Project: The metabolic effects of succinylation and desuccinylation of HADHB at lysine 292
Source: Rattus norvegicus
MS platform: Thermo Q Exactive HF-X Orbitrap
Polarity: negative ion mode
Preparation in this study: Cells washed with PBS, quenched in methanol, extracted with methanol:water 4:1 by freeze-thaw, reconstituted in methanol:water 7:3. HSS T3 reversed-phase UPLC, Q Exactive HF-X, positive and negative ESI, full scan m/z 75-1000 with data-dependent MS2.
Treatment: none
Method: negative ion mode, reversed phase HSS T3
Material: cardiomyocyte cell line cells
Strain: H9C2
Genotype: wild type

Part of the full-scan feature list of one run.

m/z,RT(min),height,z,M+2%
293.054,1.78,4.6e6,-,-
236.092,1.78,1.1e6,-,-
97.040,1.78,8.8e5,-,-
141.009,1.78,7.8e5,-,-
277.059,1.80,3.5e6,-,-
235.072,1.80,9.1e5,-,-
576.906,1.80,8.4e5,-,-
115.003,1.80,6.4e5,-,-
241.082,1.81,1.4e6,-,-
327.129,1.81,9.5e5,-,-
446.082,1.81,8.8e5,-,-
301.104,1.81,8.6e5,-,-
364.066,1.81,6.8e5,-,-
252.905,1.81,6.2e5,-,-
162.048,1.81,6.1e5,-,-
279.056,1.82,9.7e5,-,-
88.011,1.82,7.4e5,-,-
410.080,1.82,6.8e5,-,-
491.094,1.82,5.8e5,-,-
119.946,1.82,4.9e5,-,-
83.024,1.83,4.9e6,-,-
96.008,1.83,1.2e6,-,-
137.035,1.83,7.6e5,-,-
121.038,1.83,6.3e5,-,-
297.243,1.83,6.1e5,-,-
114.060,1.83,5.2e5,-,-
87.011,1.83,4.9e5,-,-
326.127,1.84,4.4e6,-,-
164.835,1.84,8.3e5,-,-
219.077,1.84,8.3e5,-,-
112.998,1.84,6.4e5,-,-
567.916,1.86,1.4e6,-,-
424.101,1.86,7.2e5,-,-
253.092,1.86,5.9e5,-,-
618.922,1.86,5.8e5,-,-
199.097,1.86,5.7e5,-,-
110.898,1.86,5.2e5,-,-
139.039,1.86,4.5e5,-,-
547.958,1.87,1.7e6,-,-
558.901,1.87,1.4e6,-,-
265.094,1.88,2.5e6,-,-
137.072,1.88,9.4e5,-,-
148.979,1.88,7.0e5,-,-
236.865,1.88,6.3e5,-,-
173.045,1.88,4.9e5,-,-
394.073,1.90,1.9e6,-,-
215.982,1.90,1.4e6,-,-
301.070,1.90,8.3e5,-,-
280.980,1.90,5.4e5,-,-
114.027,1.90,5.0e5,-,-
118.968,1.91,2.5e6,-,-
96.977,1.91,9.6e5,-,-
282.956,1.91,7.6e5,-,-
549.953,1.91,7.1e5,-,-
258.913,1.91,5.8e5,-,-
122.032,1.91,5.1e5,-,-
158.089,1.91,4.8e5,-,-
308.957,1.92,1.9e6,-,-
506.991,1.92,1.7e6,-,-
236.059,1.92,6.5e5,-,-
143.020,1.92,5.9e5,-,-
194.936,1.92,5.4e5,-,-
92.930,1.92,5.1e5,-,-
98.024,1.93,6.0e6,-,-
495.102,1.93,5.7e6,2,-
109.040,1.93,2.5e6,-,-
249.062,1.93,1.5e6,-,-
100.003,1.93,9.6e5,-,-
198.975,1.93,7.9e5,-,-
92.024,1.93,7.4e5,-,-
170.901,1.93,6.5e5,-,-
99.019,1.93,6.2e5,-,-
127.014,1.93,5.6e5,-,-
134.864,1.93,5.5e5,-,-
94.029,1.93,5.0e5,-,-
144.102,1.94,2.1e6,-,-
154.919,1.94,5.9e5,-,-
355.083,1.96,8.5e5,-,-
405.165,1.97,3.3e6,-,-
352.063,1.97,1.6e6,-,-
172.105,1.97,1.2e6,-,-
283.954,1.97,7.2e5,-,-
460.200,1.97,6.4e5,-,-
257.080,1.97,6.3e5,-,-
332.096,1.97,5.0e5,-,-
196.047,1.97,4.8e5,-,-
437.214,1.98,5.9e6,1,-
342.566,1.98,3.9e6,2,-
336.017,1.98,1.0e6,-,-
265.082,1.98,1.0e6,-,-
579.151,1.98,7.4e5,-,-
374.041,1.98,6.1e5,-,-
239.088,1.98,5.2e5,-,-
154.086,1.99,4.0e6,-,-
708.126,1.99,1.5e6,-,-
183.102,1.99,7.4e5,-,-
463.122,1.99,6.9e5,-,-
255.217,1.99,6.0e5,-,-
487.169,1.99,5.7e5,-,-
282.047,2.01,8.8e5,-,-
